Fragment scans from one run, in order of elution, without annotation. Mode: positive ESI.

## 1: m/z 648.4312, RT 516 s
m/z | 648.429 | 646.731 | 645.745 | 645.418 | 645.082 | 613.417 | 612.919 | 612.414 | 591.055 | 590.726 | 577.367 | 505.335 | 490.812 | 447.294 | 175.138 | 117.096 | 115.083 | 99.088
rel. int. | 100 | 8 | 7 | 10 | 7 | 14 | 13 | 39 | 6 | 7 | 6 | 9 | 6 | 9 | 7 | 10 | 6 | 6

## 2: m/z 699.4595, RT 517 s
m/z | 699.461 | 679.448 | 670.958 | 670.452 | 563.338 | 505.334 | 505.301 | 447.292 | 447.261 | 389.214 | 331.211 | 233.179 | 188.106 | 186.128 | 175.139 | 117.097 | 117.062 | 89.066
rel. int. | 100 | 3 | 5 | 3 | 3 | 3 | 3 | 2 | 2 | 3 | 2 | 4 | 3 | 3 | 5 | 7 | 3 | 3

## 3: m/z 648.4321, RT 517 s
m/z | 648.427 | 645.747 | 645.416 | 645.084 | 613.422 | 612.915 | 612.416 | 577.349 | 545.362 | 505.331 | 496.341 | 461.278 | 447.302 | 389.253 | 175.138 | 131.077 | 117.096 | 115.083
rel. int. | 100 | 13 | 21 | 22 | 9 | 17 | 38 | 6 | 7 | 11 | 7 | 8 | 8 | 6 | 8 | 5 | 14 | 6

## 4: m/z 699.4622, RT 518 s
m/z | 699.461 | 696.223 | 680.427 | 679.428 | 670.954 | 670.464 | 622.406 | 563.342 | 505.339 | 505.295 | 447.261 | 389.257 | 389.217 | 331.213 | 313.197 | 233.181 | 175.137 | 117.097
rel. int. | 100 | 2 | 2 | 2 | 2 | 2 | 2 | 2 | 2 | 2 | 4 | 4 | 2 | 2 | 3 | 2 | 5 | 7

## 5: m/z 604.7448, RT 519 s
m/z | 601.391 | 553.309 | 506.340 | 505.338 | 491.300 | 462.275 | 448.302 | 447.297 | 437.238 | 389.254 | 371.239 | 331.215 | 313.204 | 177.114 | 175.139 | 157.128 | 133.091 | 117.098
rel. int. | 22 | 23 | 28 | 39 | 35 | 26 | 22 | 95 | 24 | 67 | 28 | 30 | 26 | 27 | 62 | 21 | 45 | 100

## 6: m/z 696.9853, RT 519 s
m/z | 693.976 | 693.472 | 679.427 | 670.456 | 621.386 | 563.374 | 563.335 | 505.355 | 447.263 | 331.213 | 313.201 | 233.180 | 175.138 | 175.103 | 157.128 | 133.092 | 117.098 | 115.084
rel. int. | 19 | 24 | 17 | 28 | 24 | 19 | 19 | 18 | 22 | 18 | 20 | 38 | 55 | 21 | 31 | 34 | 100 | 18

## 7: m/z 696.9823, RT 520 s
m/z | 693.462 | 639.770 | 639.427 | 505.309 | 447.293 | 447.255 | 389.250 | 331.216 | 313.201 | 186.127 | 175.137 | 157.127 | 157.109 | 117.098 | 117.059 | 115.081 | 108.094 | 99.086
rel. int. | 47 | 35 | 40 | 32 | 37 | 36 | 46 | 34 | 32 | 29 | 53 | 31 | 29 | 100 | 31 | 37 | 30 | 32

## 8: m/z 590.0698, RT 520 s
m/z | 587.544 | 587.400 | 567.334 | 505.343 | 505.315 | 447.288 | 440.277 | 429.284 | 393.211 | 390.253 | 389.250 | 387.235 | 331.213 | 233.177 | 133.093 | 117.098 | 89.068 | 87.052
rel. int. | 29 | 35 | 52 | 44 | 39 | 62 | 37 | 30 | 77 | 29 | 62 | 33 | 79 | 34 | 30 | 100 | 30 | 31

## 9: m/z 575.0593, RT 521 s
m/z | 573.365 | 572.372 | 572.042 | 563.369 | 523.315 | 505.339 | 476.301 | 447.295 | 407.226 | 389.250 | 331.218 | 313.198 | 255.162 | 233.179 | 175.139 | 117.096 | 101.103 | 89.068
rel. int. | 42 | 57 | 47 | 63 | 38 | 79 | 55 | 100 | 50 | 79 | 40 | 47 | 42 | 41 | 55 | 44 | 42 | 54

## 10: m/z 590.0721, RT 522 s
m/z | 587.549 | 567.342 | 563.371 | 505.335 | 448.302 | 447.295 | 393.210 | 389.254 | 371.240 | 331.212 | 313.206 | 166.096 | 117.097 | 115.081
rel. int. | 49 | 41 | 42 | 63 | 31 | 97 | 36 | 100 | 31 | 50 | 35 | 31 | 58 | 36

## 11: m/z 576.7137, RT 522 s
m/z | 576.715 | 574.367 | 534.343 | 523.312 | 505.334 | 454.268 | 448.303 | 447.291 | 445.278 | 390.261 | 389.253 | 349.184 | 331.212 | 313.202 | 233.182 | 157.127 | 117.097 | 87.052
rel. int. | 100 | 4 | 4 | 5 | 6 | 5 | 4 | 14 | 5 | 6 | 14 | 5 | 5 | 6 | 7 | 5 | 11 | 10

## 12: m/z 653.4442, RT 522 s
m/z | 650.429 | 650.084 | 649.929 | 595.730 | 595.402 | 563.377 | 496.312 | 447.292 | 389.251 | 331.216 | 175.138 | 166.095 | 157.128 | 144.084 | 133.092 | 131.079 | 117.099 | 89.068
rel. int. | 29 | 32 | 29 | 34 | 34 | 26 | 37 | 35 | 84 | 33 | 55 | 46 | 40 | 29 | 82 | 35 | 100 | 49

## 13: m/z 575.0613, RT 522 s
m/z | 573.430 | 573.366 | 571.692 | 563.380 | 523.316 | 505.328 | 448.310 | 447.302 | 429.289 | 418.755 | 407.224 | 389.250 | 331.208 | 233.186 | 176.142 | 117.097
rel. int. | 56 | 59 | 39 | 47 | 39 | 100 | 37 | 64 | 33 | 43 | 33 | 85 | 72 | 40 | 33 | 45

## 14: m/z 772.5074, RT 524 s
m/z | 772.508 | 767.480 | 651.395 | 621.414 | 593.351 | 563.377 | 505.338 | 477.259 | 447.293 | 419.226 | 389.256 | 233.178 | 186.130 | 175.138 | 157.127 | 117.097 | 115.081 | 99.087
rel. int. | 100 | 4 | 3 | 4 | 3 | 3 | 5 | 3 | 5 | 3 | 4 | 3 | 4 | 7 | 5 | 11 | 4 | 5

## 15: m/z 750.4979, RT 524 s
m/z | 750.494 | 748.486 | 748.156 | 747.822 | 747.487 | 665.408 | 505.342 | 491.285 | 447.290 | 389.250 | 375.206 | 233.178 | 186.129 | 175.138 | 157.127 | 157.110 | 117.097 | 103.045
rel. int. | 100 | 6 | 9 | 22 | 15 | 5 | 3 | 4 | 4 | 5 | 3 | 6 | 6 | 6 | 4 | 3 | 11 | 3

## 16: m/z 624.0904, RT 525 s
m/z | 622.029 | 621.401 | 621.070 | 620.743 | 579.379 | 565.359 | 505.332 | 469.276 | 463.290 | 447.294 | 389.253 | 233.173 | 175.137 | 157.129 | 133.092 | 117.097 | 115.081 | 89.069
rel. int. | 100 | 56 | 39 | 27 | 19 | 19 | 26 | 25 | 26 | 33 | 28 | 20 | 23 | 26 | 24 | 57 | 30 | 30

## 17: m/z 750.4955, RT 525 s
m/z | 750.494 | 748.829 | 748.490 | 748.158 | 747.816 | 747.481 | 723.458 | 549.328 | 505.334 | 447.298 | 389.255 | 175.139 | 157.128 | 157.109 | 117.097 | 108.091 | 103.045 | 99.089
rel. int. | 100 | 4 | 4 | 10 | 18 | 12 | 3 | 4 | 4 | 3 | 4 | 5 | 4 | 3 | 6 | 3 | 3 | 4

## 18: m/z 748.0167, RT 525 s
m/z | 746.177 | 745.850 | 745.513 | 745.183 | 744.847 | 744.512 | 723.450 | 665.403 | 607.364 | 549.326 | 447.303 | 389.250 | 186.129 | 175.139 | 157.128 | 117.099 | 115.080 | 87.051
rel. int. | 16 | 52 | 62 | 100 | 63 | 14 | 18 | 15 | 11 | 11 | 11 | 18 | 11 | 36 | 20 | 31 | 15 | 23

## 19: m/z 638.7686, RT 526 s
m/z | 636.935 | 597.355 | 563.377 | 542.336 | 505.336 | 481.263 | 455.274 | 447.294 | 389.254 | 313.197 | 233.181 | 175.138 | 157.127 | 144.083 | 133.094 | 117.097 | 115.082 | 99.086
rel. int. | 39 | 32 | 46 | 28 | 62 | 49 | 26 | 74 | 64 | 27 | 28 | 89 | 40 | 26 | 66 | 100 | 32 | 30

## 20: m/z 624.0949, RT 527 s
m/z | 622.028 | 621.415 | 620.736 | 563.380 | 505.335 | 447.298 | 437.241 | 391.235 | 389.254 | 233.179 | 177.118 | 175.138 | 157.127 | 133.092 | 117.098 | 99.086 | 89.066 | 87.051
rel. int. | 100 | 45 | 17 | 19 | 20 | 55 | 19 | 20 | 40 | 23 | 44 | 31 | 25 | 19 | 39 | 18 | 18 | 18

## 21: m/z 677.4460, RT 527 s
m/z | 677.448 | 674.447 | 674.105 | 659.437 | 655.094 | 654.760 | 642.443 | 641.951 | 641.435 | 563.372 | 505.333 | 389.252 | 177.119 | 175.137 | 157.128 | 117.098 | 115.082 | 89.063
rel. int. | 100 | 12 | 6 | 6 | 10 | 7 | 10 | 11 | 20 | 8 | 7 | 6 | 7 | 17 | 8 | 15 | 8 | 7

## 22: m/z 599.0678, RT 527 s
m/z | 597.391 | 597.062 | 596.728 | 596.389 | 596.057 | 595.699 | 595.335 | 537.288 | 512.297 | 505.336 | 447.291 | 425.749 | 389.252 | 363.163 | 331.218 | 313.204 | 233.178 | 117.098
rel. int. | 29 | 26 | 70 | 100 | 83 | 13 | 13 | 13 | 12 | 30 | 30 | 11 | 27 | 15 | 17 | 24 | 17 | 32

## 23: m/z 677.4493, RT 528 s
m/z | 677.447 | 675.110 | 674.781 | 674.440 | 674.104 | 655.350 | 642.445 | 641.949 | 641.440 | 621.411 | 447.290 | 389.255 | 331.208 | 175.142 | 157.127 | 133.091 | 131.077 | 117.098
rel. int. | 100 | 11 | 18 | 31 | 15 | 5 | 8 | 14 | 22 | 7 | 8 | 5 | 5 | 5 | 6 | 6 | 5 | 14

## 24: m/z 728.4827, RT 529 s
m/z | 728.481 | 703.786 | 679.420 | 621.391 | 563.356 | 505.331 | 447.299 | 447.266 | 389.254 | 389.222 | 233.179 | 186.127 | 175.139 | 157.127 | 133.096 | 117.097 | 99.087 | 87.052
rel. int. | 100 | 3 | 3 | 3 | 3 | 3 | 3 | 3 | 4 | 3 | 4 | 2 | 6 | 4 | 2 | 8 | 2 | 4

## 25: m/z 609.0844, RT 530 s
m/z | 606.406 | 567.331 | 563.374 | 509.292 | 505.347 | 469.794 | 469.289 | 447.295 | 393.209 | 389.255 | 371.232 | 331.212 | 313.204 | 233.180 | 177.118 | 175.138 | 133.093 | 117.097
rel. int. | 38 | 31 | 34 | 47 | 48 | 43 | 54 | 83 | 46 | 100 | 32 | 38 | 41 | 44 | 34 | 74 | 49 | 84

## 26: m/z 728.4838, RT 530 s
m/z | 728.482 | 679.451 | 679.423 | 621.389 | 563.382 | 505.332 | 447.295 | 389.250 | 313.201 | 233.182 | 188.108 | 186.129 | 175.138 | 157.127 | 117.097 | 117.062 | 115.082 | 99.087
rel. int. | 100 | 3 | 3 | 3 | 5 | 4 | 3 | 4 | 3 | 3 | 2 | 3 | 5 | 5 | 6 | 3 | 4 | 4

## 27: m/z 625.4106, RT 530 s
m/z | 625.408 | 623.715 | 623.393 | 623.041 | 622.716 | 622.031 | 563.381 | 553.315 | 505.340 | 447.292 | 389.253 | 371.245 | 331.209 | 175.139 | 157.129 | 133.091 | 117.096 | 89.066
rel. int. | 100 | 8 | 7 | 6 | 6 | 10 | 9 | 6 | 12 | 13 | 13 | 6 | 8 | 7 | 6 | 9 | 10 | 6

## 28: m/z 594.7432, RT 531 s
m/z | 592.388 | 592.138 | 581.347 | 563.369 | 505.327 | 465.267 | 447.290 | 418.255 | 389.252 | 371.245 | 349.187 | 331.210 | 310.316 | 255.161 | 233.178 | 175.140 | 133.091 | 117.098
rel. int. | 24 | 30 | 38 | 44 | 69 | 24 | 66 | 31 | 100 | 34 | 28 | 32 | 27 | 23 | 33 | 56 | 34 | 79

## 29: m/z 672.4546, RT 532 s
m/z | 670.457 | 670.096 | 669.955 | 669.760 | 669.452 | 669.097 | 621.424 | 447.282 | 389.245 | 313.199 | 177.119 | 175.138 | 157.128 | 151.089 | 133.092 | 117.098 | 99.087 | 89.067
rel. int. | 100 | 5 | 11 | 6 | 24 | 5 | 4 | 5 | 4 | 4 | 4 | 7 | 4 | 5 | 7 | 8 | 4 | 4

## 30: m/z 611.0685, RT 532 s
m/z | 611.070 | 609.372 | 609.025 | 567.340 | 563.376 | 556.351 | 527.831 | 505.330 | 447.294 | 393.216 | 389.251 | 313.200 | 175.137 | 157.131 | 133.091 | 117.097 | 99.087 | 87.052
rel. int. | 100 | 8 | 6 | 7 | 7 | 5 | 8 | 9 | 16 | 8 | 11 | 8 | 7 | 6 | 8 | 12 | 5 | 15

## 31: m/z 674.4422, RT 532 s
m/z | 674.442 | 672.742 | 672.408 | 672.091 | 671.963 | 671.754 | 671.461 | 670.960 | 670.453 | 653.408 | 641.435 | 614.748 | 447.285 | 389.250 | 157.127 | 133.092 | 117.097 | 87.050
rel. int. | 100 | 9 | 8 | 10 | 17 | 8 | 43 | 57 | 8 | 9 | 10 | 8 | 7 | 9 | 7 | 13 | 16 | 8

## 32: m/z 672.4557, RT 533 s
m/z | 670.458 | 669.955 | 669.775 | 669.450 | 615.083 | 593.390 | 563.381 | 507.311 | 454.285 | 449.278 | 448.307 | 175.137 | 157.126 | 133.091 | 117.098 | 99.086 | 89.066 | 87.051
rel. int. | 100 | 21 | 6 | 33 | 6 | 5 | 8 | 4 | 5 | 5 | 4 | 10 | 5 | 10 | 16 | 8 | 6 | 7

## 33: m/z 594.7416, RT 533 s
m/z | 592.380 | 592.129 | 591.718 | 581.347 | 563.372 | 505.329 | 476.303 | 447.296 | 418.263 | 408.224 | 407.224 | 389.257 | 371.240 | 349.185 | 331.215 | 157.130 | 115.080 | 89.066
rel. int. | 47 | 58 | 40 | 43 | 61 | 100 | 30 | 65 | 41 | 30 | 45 | 56 | 35 | 92 | 55 | 42 | 38 | 39

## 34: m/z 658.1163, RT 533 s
m/z | 655.436 | 655.096 | 653.413 | 621.419 | 600.075 | 447.299 | 405.248 | 389.250 | 371.238 | 305.163 | 177.118 | 175.139 | 166.098 | 133.093 | 117.096 | 115.081 | 99.087 | 89.067
rel. int. | 43 | 54 | 25 | 29 | 33 | 50 | 25 | 27 | 24 | 27 | 27 | 50 | 24 | 40 | 100 | 36 | 39 | 45

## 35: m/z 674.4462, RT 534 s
m/z | 674.442 | 672.741 | 671.970 | 671.756 | 671.459 | 670.957 | 651.432 | 614.745 | 565.357 | 564.380 | 507.314 | 505.337 | 447.289 | 389.251 | 233.182 | 175.141 | 133.091 | 117.099
rel. int. | 100 | 7 | 10 | 8 | 26 | 32 | 8 | 8 | 6 | 6 | 6 | 6 | 6 | 8 | 7 | 10 | 7 | 16

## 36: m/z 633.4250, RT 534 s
m/z | 631.394 | 631.084 | 630.753 | 630.415 | 630.077 | 610.732 | 563.378 | 525.368 | 505.333 | 447.301 | 389.255 | 255.163 | 186.129 | 175.136 | 117.098 | 103.046 | 99.088 | 87.052
rel. int. | 26 | 22 | 58 | 100 | 62 | 22 | 29 | 24 | 27 | 26 | 47 | 19 | 20 | 33 | 32 | 28 | 26 | 24

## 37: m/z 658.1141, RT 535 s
m/z | 655.433 | 655.096 | 563.378 | 521.326 | 507.325 | 505.332 | 447.294 | 410.260 | 389.250 | 349.189 | 233.179 | 177.119 | 175.138 | 157.127 | 157.110 | 117.098 | 115.082 | 99.087
rel. int. | 30 | 61 | 39 | 31 | 29 | 49 | 40 | 32 | 32 | 35 | 33 | 30 | 63 | 41 | 32 | 100 | 52 | 38

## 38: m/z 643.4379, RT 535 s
m/z | 641.437 | 640.740 | 640.424 | 640.088 | 637.414 | 505.334 | 463.293 | 451.223 | 447.290 | 389.245 | 319.180 | 175.136 | 157.127 | 133.092 | 117.097 | 115.082 | 103.047 | 89.066
rel. int. | 35 | 31 | 100 | 42 | 29 | 27 | 32 | 29 | 65 | 30 | 29 | 58 | 31 | 74 | 85 | 52 | 27 | 46

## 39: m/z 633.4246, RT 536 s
m/z | 631.412 | 631.083 | 630.752 | 630.418 | 630.085 | 621.421 | 563.374 | 505.337 | 496.333 | 447.295 | 438.292 | 407.196 | 389.257 | 233.177 | 175.140 | 117.097 | 108.091 | 99.087
rel. int. | 21 | 29 | 57 | 100 | 67 | 9 | 13 | 16 | 9 | 19 | 11 | 8 | 19 | 8 | 12 | 14 | 8 | 10

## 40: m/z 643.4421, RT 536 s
m/z | 641.434 | 640.417 | 640.083 | 621.418 | 563.369 | 505.341 | 449.276 | 447.293 | 389.255 | 233.176 | 177.117 | 175.138 | 144.082 | 133.091 | 117.097 | 115.082 | 99.088 | 89.066
rel. int. | 31 | 61 | 26 | 49 | 26 | 44 | 27 | 42 | 66 | 24 | 25 | 90 | 41 | 65 | 100 | 55 | 37 | 30

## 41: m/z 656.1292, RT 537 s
m/z | 654.413 | 654.098 | 653.392 | 621.418 | 597.344 | 571.364 | 563.382 | 539.307 | 505.341 | 447.290 | 389.256 | 175.137 | 157.129 | 144.084 | 133.091 | 117.098 | 99.088 | 87.053
rel. int. | 73 | 48 | 49 | 66 | 40 | 42 | 61 | 45 | 67 | 78 | 54 | 58 | 50 | 40 | 100 | 98 | 50 | 40

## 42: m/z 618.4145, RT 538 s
m/z | 616.744 | 616.410 | 616.075 | 615.743 | 615.406 | 615.055 | 595.328 | 563.379 | 505.337 | 447.298 | 389.252 | 363.166 | 313.204 | 177.118 | 175.139 | 133.092 | 117.097 | 99.087
rel. int. | 16 | 26 | 73 | 87 | 100 | 8 | 9 | 9 | 15 | 10 | 17 | 9 | 8 | 12 | 16 | 9 | 29 | 9

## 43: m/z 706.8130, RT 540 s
m/z | 703.793 | 681.437 | 670.957 | 670.460 | 649.431 | 625.374 | 391.232 | 363.205 | 349.188 | 233.180 | 177.118 | 175.138 | 166.097 | 157.128 | 144.083 | 133.091 | 117.097 | 89.066
rel. int. | 27 | 28 | 34 | 51 | 31 | 25 | 26 | 26 | 32 | 37 | 30 | 35 | 36 | 42 | 30 | 66 | 100 | 26

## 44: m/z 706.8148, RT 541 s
m/z | 703.793 | 681.442 | 670.467 | 649.436 | 648.773 | 593.396 | 505.322 | 233.181 | 184.080 | 177.117 | 175.137 | 157.128 | 133.091 | 117.096 | 115.082 | 99.087 | 89.067 | 87.053
rel. int. | 48 | 32 | 39 | 42 | 35 | 41 | 33 | 41 | 74 | 35 | 53 | 53 | 95 | 100 | 48 | 84 | 54 | 33

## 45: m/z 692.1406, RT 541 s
m/z | 689.456 | 689.114 | 688.786 | 667.425 | 634.424 | 634.090 | 621.422 | 563.376 | 505.333 | 447.293 | 389.254 | 233.180 | 175.138 | 133.092 | 117.097 | 115.083 | 99.087 | 89.066
rel. int. | 33 | 47 | 32 | 38 | 28 | 29 | 29 | 34 | 35 | 46 | 42 | 40 | 61 | 38 | 100 | 30 | 31 | 28

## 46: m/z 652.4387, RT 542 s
m/z | 650.413 | 650.091 | 649.758 | 649.418 | 649.195 | 648.945 | 630.413 | 630.090 | 447.291 | 389.248 | 233.176 | 175.139 | 133.090 | 117.098 | 115.082 | 108.094 | 99.087 | 87.052
rel. int. | 40 | 52 | 35 | 100 | 33 | 58 | 45 | 57 | 45 | 36 | 34 | 44 | 44 | 60 | 33 | 31 | 49 | 30

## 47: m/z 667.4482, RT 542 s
m/z | 665.427 | 665.103 | 664.764 | 664.438 | 664.103 | 645.090 | 563.377 | 505.313 | 429.285 | 331.209 | 191.128 | 175.138 | 157.128 | 144.081 | 133.091 | 117.098 | 99.087 | 87.049
rel. int. | 25 | 26 | 26 | 100 | 59 | 18 | 14 | 13 | 14 | 12 | 13 | 45 | 15 | 14 | 18 | 31 | 17 | 20

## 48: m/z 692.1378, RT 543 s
m/z | 689.124 | 681.439 | 623.396 | 505.340 | 477.303 | 447.296 | 419.260 | 389.249 | 233.179 | 177.117 | 175.139 | 157.127 | 133.093 | 117.098 | 115.082 | 99.088 | 89.067 | 87.052
rel. int. | 37 | 26 | 31 | 43 | 32 | 48 | 29 | 27 | 26 | 29 | 49 | 39 | 65 | 100 | 30 | 59 | 27 | 37

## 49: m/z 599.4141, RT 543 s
m/z | 596.396 | 596.066 | 595.367 | 563.379 | 541.350 | 505.334 | 448.300 | 447.297 | 389.255 | 363.207 | 313.201 | 233.178 | 175.141 | 144.082 | 117.099 | 115.081 | 99.085 | 89.068
rel. int. | 66 | 39 | 42 | 41 | 33 | 66 | 36 | 91 | 100 | 31 | 40 | 52 | 35 | 39 | 78 | 54 | 35 | 56

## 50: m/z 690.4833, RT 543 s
m/z | 688.778 | 688.435 | 688.105 | 687.431 | 681.436 | 623.396 | 563.378 | 505.326 | 463.289 | 389.245 | 349.184 | 233.178 | 177.117 | 175.138 | 133.091 | 117.098 | 115.080 | 99.088
rel. int. | 50 | 27 | 31 | 32 | 25 | 25 | 34 | 27 | 25 | 28 | 25 | 28 | 35 | 61 | 24 | 100 | 30 | 36

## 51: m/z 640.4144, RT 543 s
m/z | 640.413 | 638.716 | 638.184 | 637.937 | 637.681 | 637.432 | 637.194 | 617.904 | 617.406 | 615.743 | 615.410 | 563.375 | 447.293 | 389.256 | 133.095 | 117.095 | 99.087 | 87.052
rel. int. | 100 | 5 | 10 | 6 | 16 | 14 | 6 | 5 | 5 | 6 | 5 | 6 | 6 | 6 | 5 | 8 | 10 | 18

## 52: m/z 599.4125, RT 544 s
m/z | 596.393 | 595.368 | 563.376 | 545.370 | 505.339 | 447.295 | 421.247 | 389.254 | 371.244 | 363.207 | 177.117 | 175.136 | 157.123 | 133.091 | 117.097 | 115.081 | 87.052 | 81.039
rel. int. | 86 | 50 | 48 | 40 | 60 | 90 | 45 | 100 | 34 | 36 | 44 | 81 | 34 | 70 | 63 | 46 | 40 | 35

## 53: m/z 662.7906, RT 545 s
m/z | 660.419 | 660.199 | 660.099 | 659.769 | 659.693 | 659.429 | 637.410 | 551.340 | 449.268 | 447.290 | 389.260 | 177.117 | 175.138 | 157.125 | 133.092 | 117.099 | 89.068 | 87.052
rel. int. | 34 | 46 | 100 | 92 | 34 | 58 | 40 | 30 | 31 | 50 | 36 | 66 | 81 | 41 | 37 | 68 | 46 | 42

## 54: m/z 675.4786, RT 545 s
m/z | 673.951 | 673.779 | 673.440 | 667.431 | 535.348 | 447.294 | 419.258 | 389.252 | 233.180 | 177.119 | 175.139 | 157.128 | 133.090 | 117.097 | 115.082 | 108.090 | 99.088 | 87.052
rel. int. | 46 | 41 | 87 | 43 | 43 | 87 | 48 | 62 | 52 | 58 | 83 | 41 | 86 | 100 | 99 | 52 | 54 | 68

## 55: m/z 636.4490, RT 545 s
m/z | 634.746 | 634.401 | 634.153 | 634.079 | 633.152 | 617.403 | 615.737 | 615.399 | 563.374 | 505.334 | 447.291 | 233.182 | 226.953 | 175.138 | 117.099 | 108.091 | 103.046 | 87.052
rel. int. | 32 | 13 | 100 | 16 | 63 | 15 | 13 | 15 | 16 | 18 | 20 | 13 | 14 | 25 | 30 | 13 | 14 | 55

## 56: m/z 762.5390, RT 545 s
m/z | 737.502 | 728.501 | 679.458 | 621.424 | 563.377 | 505.337 | 496.335 | 467.314 | 447.295 | 438.291 | 409.271 | 233.178 | 186.132 | 175.138 | 157.127 | 117.097 | 115.081 | 99.087
rel. int. | 38 | 35 | 37 | 47 | 37 | 49 | 41 | 45 | 57 | 46 | 37 | 53 | 44 | 84 | 50 | 100 | 38 | 37

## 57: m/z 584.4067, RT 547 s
m/z | 582.873 | 582.369 | 581.713 | 581.390 | 551.347 | 505.342 | 461.296 | 447.297 | 389.257 | 377.214 | 375.241 | 319.174 | 313.209 | 301.158 | 299.140 | 233.178 | 175.138 | 151.092
rel. int. | 27 | 100 | 27 | 36 | 23 | 48 | 26 | 55 | 53 | 26 | 27 | 23 | 22 | 34 | 62 | 26 | 63 | 28

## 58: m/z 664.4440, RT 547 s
m/z | 664.440 | 662.430 | 661.750 | 661.429 | 621.417 | 609.409 | 593.387 | 563.381 | 505.339 | 447.290 | 437.242 | 389.252 | 175.138 | 133.091 | 117.098 | 115.083 | 99.088 | 89.068
rel. int. | 100 | 5 | 8 | 5 | 7 | 8 | 5 | 7 | 6 | 6 | 5 | 8 | 10 | 12 | 13 | 6 | 5 | 5

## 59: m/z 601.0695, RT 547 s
m/z | 601.068 | 595.369 | 563.383 | 537.325 | 512.323 | 505.337 | 447.295 | 445.288 | 429.296 | 425.261 | 389.249 | 371.239 | 363.200 | 331.210 | 175.137 | 157.127 | 117.097 | 81.039
rel. int. | 100 | 9 | 7 | 8 | 7 | 18 | 20 | 8 | 8 | 8 | 12 | 9 | 7 | 9 | 11 | 13 | 12 | 10

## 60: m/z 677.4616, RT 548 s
m/z | 674.442 | 674.104 | 673.969 | 673.769 | 621.422 | 563.378 | 505.335 | 447.294 | 389.256 | 313.201 | 233.179 | 175.138 | 157.127 | 133.093 | 117.098 | 115.080 | 99.088 | 87.051
rel. int. | 61 | 63 | 44 | 56 | 65 | 62 | 99 | 62 | 99 | 42 | 59 | 100 | 59 | 86 | 98 | 51 | 59 | 50

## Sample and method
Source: Mus musculus
Mass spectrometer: impact
Study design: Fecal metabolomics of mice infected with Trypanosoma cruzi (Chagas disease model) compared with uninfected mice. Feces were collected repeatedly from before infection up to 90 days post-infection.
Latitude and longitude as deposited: 32.84 N, 117.26 W
Method: LC-MS C18 positive ESI, maXis Impact
Time: day 0 post-infection
Extract: 50% methanol
Health: Chagas disease (infected)
Treatment: Trypanosoma cruzi infection (CL+Luc)
Material: feces
Infection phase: pre
Keywords: Chagas, fecal, Trypanosoma cruzi
Accession: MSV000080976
